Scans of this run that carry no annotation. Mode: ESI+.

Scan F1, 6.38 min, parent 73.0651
55.055 352
56.050 114
57.034 81
63.909 62
73.065 999

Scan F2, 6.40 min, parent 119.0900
72.938 167
78.997 166
90.948 105
91.054 999
97.008 114
102.013 201

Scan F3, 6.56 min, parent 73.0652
55.055 248
56.050 183
62.585 137
64.773 136
64.776 143
66.553 152
68.374 148
68.636 144
73.065 999

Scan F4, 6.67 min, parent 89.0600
56.965 64
61.029 253
72.045 999
72.081 174
89.060 133

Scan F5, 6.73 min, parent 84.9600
56.036 82
56.965 999
67.055 219
84.960 177

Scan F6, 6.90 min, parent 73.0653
50.639 92
51.476 98
53.310 120
55.055 205
56.050 118
56.965 109
73.065 999

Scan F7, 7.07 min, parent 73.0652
50.375 68
55.055 111
56.050 128
60.110 87
73.065 999

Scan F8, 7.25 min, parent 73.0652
52.310 79
53.226 73
53.416 86
54.452 73
55.055 111
56.050 146
70.624 87
73.065 999

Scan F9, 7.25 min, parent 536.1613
54.028 50
73.047 94
102.966 65
125.144 62
148.815 79
149.045 323
167.055 87
202.250 70
281.051 147
299.061 999
300.061 94
325.677 77
344.976 108
359.030 83

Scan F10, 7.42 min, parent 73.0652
55.055 134
56.050 154
73.065 999

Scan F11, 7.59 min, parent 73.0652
51.809 75
53.420 116
55.055 154
56.050 96
67.831 91
68.166 87
73.065 999

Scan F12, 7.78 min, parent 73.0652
55.055 123
62.560 87
67.041 93
73.065 999

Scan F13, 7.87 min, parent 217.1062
55.055 44
69.070 681
83.049 189
83.086 44
89.060 174
95.086 47
101.060 123
111.044 387
111.117 505
129.055 98
129.070 39
155.070 921
173.080 839
199.097 95
217.105 999

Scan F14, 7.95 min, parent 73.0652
50.249 98
55.055 104
56.050 147
56.389 123
60.210 104
73.065 999

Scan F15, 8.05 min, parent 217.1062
55.055 49
69.070 555
83.050 182
89.060 127
101.060 101
111.044 466
111.117 363
129.054 47
135.116 103
153.127 39
155.070 918
173.080 863
180.137 45
198.149 169
199.096 104
217.105 999

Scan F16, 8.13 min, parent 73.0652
53.955 101
56.050 121
56.546 90
63.994 90
73.065 999

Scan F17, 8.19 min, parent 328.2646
75.026 478
93.037 154
98.984 999
117.073 104
137.059 145
268.263 534
304.230 75

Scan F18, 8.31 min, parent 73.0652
52.636 110
55.055 143
56.050 165
59.603 130
62.112 130
73.065 999

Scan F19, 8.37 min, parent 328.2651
75.027 999
93.037 316
98.984 926
117.073 158
137.060 41
211.077 46
261.316 41
286.221 42
304.230 149

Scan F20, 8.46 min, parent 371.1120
101.060 42
111.044 72
129.055 45
221.043 999
222.048 118
283.262 249
310.310 95

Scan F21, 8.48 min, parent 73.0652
55.752 136
64.811 138
73.065 999

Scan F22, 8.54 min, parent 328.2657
75.027 999
93.037 349
98.984 667
117.073 192
286.219 119
304.229 172

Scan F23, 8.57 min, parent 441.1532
151.075 393
175.075 102
279.101 74
281.116 80
291.101 115
303.102 293
307.094 78
309.110 72
319.095 333
321.112 314
322.119 339
323.125 121
324.135 92
334.122 280
337.105 269
352.128 999
353.133 138
405.133 85

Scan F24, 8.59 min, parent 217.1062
55.055 41
57.070 34
69.070 535
83.050 233
89.060 102
95.086 39
101.060 104
111.044 423
111.117 286
129.055 46
155.070 744
156.074 45
173.080 793
199.097 97
217.105 999

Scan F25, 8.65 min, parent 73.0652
53.417 97
56.893 91
61.112 102
62.566 90
73.065 999

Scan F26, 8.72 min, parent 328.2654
75.027 999
93.037 368
98.984 379
117.073 206
286.219 118
304.229 210

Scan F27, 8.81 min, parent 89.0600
52.217 54
57.477 64
58.132 63
72.045 999
72.081 183
73.517 66
76.009 68
76.338 70
76.671 63

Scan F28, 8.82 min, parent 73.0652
51.496 74
55.893 82
56.050 127
56.609 85
68.981 84
73.065 999

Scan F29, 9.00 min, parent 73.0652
50.040 77
55.598 74
56.050 113
62.202 75
63.971 78
73.065 999

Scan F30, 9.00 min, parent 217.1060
55.055 37
69.070 392
83.050 137
89.060 69
101.060 42
111.044 364
111.117 212
129.055 74
155.070 704
173.081 628
199.096 37
217.105 999

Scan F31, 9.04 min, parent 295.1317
115.039 198
129.018 207
133.049 63
149.023 112
157.049 999
158.053 123
211.074 615
212.079 56

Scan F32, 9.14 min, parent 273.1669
51.080 47
81.070 112
255.172 70
273.166 999

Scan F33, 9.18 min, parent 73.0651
50.638 76
54.533 82
54.694 100
55.055 93
56.050 104
61.980 80
63.759 82
73.065 999

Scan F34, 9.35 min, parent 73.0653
63.858 163
68.886 170
73.065 999

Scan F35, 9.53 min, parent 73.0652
51.498 102
55.055 119
56.050 120
56.961 102
58.109 98
59.150 107
59.379 93
69.066 105
73.065 999

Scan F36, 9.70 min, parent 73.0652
51.532 72
56.050 103
60.264 90
73.065 999

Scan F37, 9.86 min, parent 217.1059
55.055 32
57.070 28
69.070 295
83.050 56
101.060 32
111.044 316
111.117 190
113.940 32
119.085 61
129.055 30
139.093 27
155.070 595
173.080 567
180.007 33
217.105 999

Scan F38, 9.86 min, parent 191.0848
57.071 36
59.050 369
101.060 41
119.049 156
149.023 399
150.026 839
191.085 999

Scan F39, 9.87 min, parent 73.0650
51.767 134
56.050 209
60.735 128
61.760 111
73.065 999

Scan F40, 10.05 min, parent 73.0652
56.050 171
57.792 173
63.940 149
65.552 195
73.065 999

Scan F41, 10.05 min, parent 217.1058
69.070 315
83.049 152
85.065 43
89.060 38
101.060 52
106.872 35
111.044 290
111.117 179
129.055 41
129.128 39
155.070 707
163.148 33
173.080 606
217.105 999

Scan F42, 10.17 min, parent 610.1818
73.047 876
91.058 359
149.045 280
167.056 95
221.083 433
239.093 407
268.977 322
281.051 229
284.095 62
285.008 950
285.901 59
299.058 440
300.061 67
344.975 90
355.068 999
356.067 176
418.995 120
463.503 62

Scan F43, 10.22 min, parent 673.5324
75.027 999
93.037 257
117.073 383
286.218 164
304.230 205
328.264 117

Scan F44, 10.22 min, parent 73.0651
57.034 132
60.613 153
63.938 155
73.065 999

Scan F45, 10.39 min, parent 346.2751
75.026 999
93.037 241
117.073 216
230.210 43
242.229 42
286.218 435
287.221 66
304.229 540
305.231 67

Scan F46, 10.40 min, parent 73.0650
73.029 260
73.065 999

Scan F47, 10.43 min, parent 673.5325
75.026 999
93.037 296
117.073 447
286.219 140
304.229 226
328.265 124

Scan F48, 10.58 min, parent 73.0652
54.765 174
68.742 214
73.065 999

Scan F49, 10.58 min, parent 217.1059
50.039 22
69.070 191
83.049 40
89.060 35
111.044 277
111.117 114
155.070 451
156.072 30
173.081 466
217.105 999

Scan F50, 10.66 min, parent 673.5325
75.027 999
93.037 257
117.073 352
286.219 114
304.229 172
328.265 98

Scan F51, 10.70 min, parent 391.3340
75.027 343
93.037 148
114.091 53
117.073 153
149.023 999
286.219 51
304.230 185

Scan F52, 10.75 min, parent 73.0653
56.050 244
57.927 170
58.131 196
59.634 189
60.265 185
66.571 173
70.016 210
73.065 999

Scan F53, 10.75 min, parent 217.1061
69.070 149
83.049 65
111.044 186
111.117 55
137.105 34
155.070 310
173.080 363
217.104 999

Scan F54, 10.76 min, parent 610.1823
73.047 982
91.058 417
149.044 342
167.055 200
221.084 497
222.085 45
239.094 551
268.978 399
281.050 208
285.009 819
286.010 91
299.061 563
344.975 135
355.068 999
356.069 147
400.983 128
418.994 154

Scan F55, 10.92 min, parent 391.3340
57.070 44
75.027 343
93.037 74
114.091 71
117.073 75
149.023 999
286.220 53
304.230 150
368.778 40

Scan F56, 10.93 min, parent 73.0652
54.765 167
56.504 163
62.661 181
63.905 186
73.065 999

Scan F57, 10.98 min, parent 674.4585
75.027 999
76.026 43
93.037 307
117.073 370
267.122 421
268.126 43
286.219 114
304.228 194
323.183 317
328.266 62
415.176 105
471.238 54

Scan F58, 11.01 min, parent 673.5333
75.027 999
93.037 362
117.073 339
267.122 228
286.218 135
304.229 258
323.183 184
328.267 88
415.176 73

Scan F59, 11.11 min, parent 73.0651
51.502 232
56.469 161
59.347 145
71.322 167
73.065 999

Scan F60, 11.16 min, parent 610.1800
73.047 999
91.057 365
149.044 329
167.055 175
221.083 497
239.094 485
268.977 449
281.050 195
285.009 815
286.010 44
299.060 532
300.061 43
344.976 149
355.068 917
356.069 137
400.986 44
415.037 40
418.993 121

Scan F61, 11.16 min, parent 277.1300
115.039 190
129.018 186
133.049 146
157.049 999

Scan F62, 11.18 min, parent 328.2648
75.026 999
93.037 298
98.984 68
117.073 223
149.023 73
279.158 70
286.218 183
304.229 264
313.272 685
314.275 138
328.264 301

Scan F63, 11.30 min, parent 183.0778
57.070 42
69.045 536
75.027 521
93.037 265
143.063 999
149.938 44
167.099 879
169.079 52

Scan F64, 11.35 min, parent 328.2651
75.026 594
93.037 201
98.984 65
117.073 113
286.218 62
304.229 137
313.272 999
314.276 198
328.264 61

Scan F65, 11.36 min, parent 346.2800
75.027 999
93.037 309
117.073 297
230.211 50
286.219 506
287.221 75
304.229 826
305.231 119

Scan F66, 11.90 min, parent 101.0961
58.066 237
59.061 999
74.097 344

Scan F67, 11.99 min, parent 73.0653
50.800 463
53.718 519
55.413 509
56.605 519
60.549 515
67.825 671
73.065 999

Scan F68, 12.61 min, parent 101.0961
58.066 381
59.061 999
74.097 209
76.978 163

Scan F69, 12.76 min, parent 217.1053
111.045 99
155.070 297
173.080 138
217.104 999

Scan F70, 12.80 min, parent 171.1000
72.045 97
79.063 53
89.071 141
111.879 56
171.099 999

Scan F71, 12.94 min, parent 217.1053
111.044 89
113.937 76
155.070 163
173.080 236
217.104 999

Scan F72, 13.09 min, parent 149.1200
59.050 485
73.065 999
111.043 72
121.028 783

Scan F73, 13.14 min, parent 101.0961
58.066 233
59.061 999
74.097 179
81.894 110

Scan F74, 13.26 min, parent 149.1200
59.050 416
65.039 66
73.065 999
121.028 925

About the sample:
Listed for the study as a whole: Bacteria, Fungi
MS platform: Q Exactive Plus
Sample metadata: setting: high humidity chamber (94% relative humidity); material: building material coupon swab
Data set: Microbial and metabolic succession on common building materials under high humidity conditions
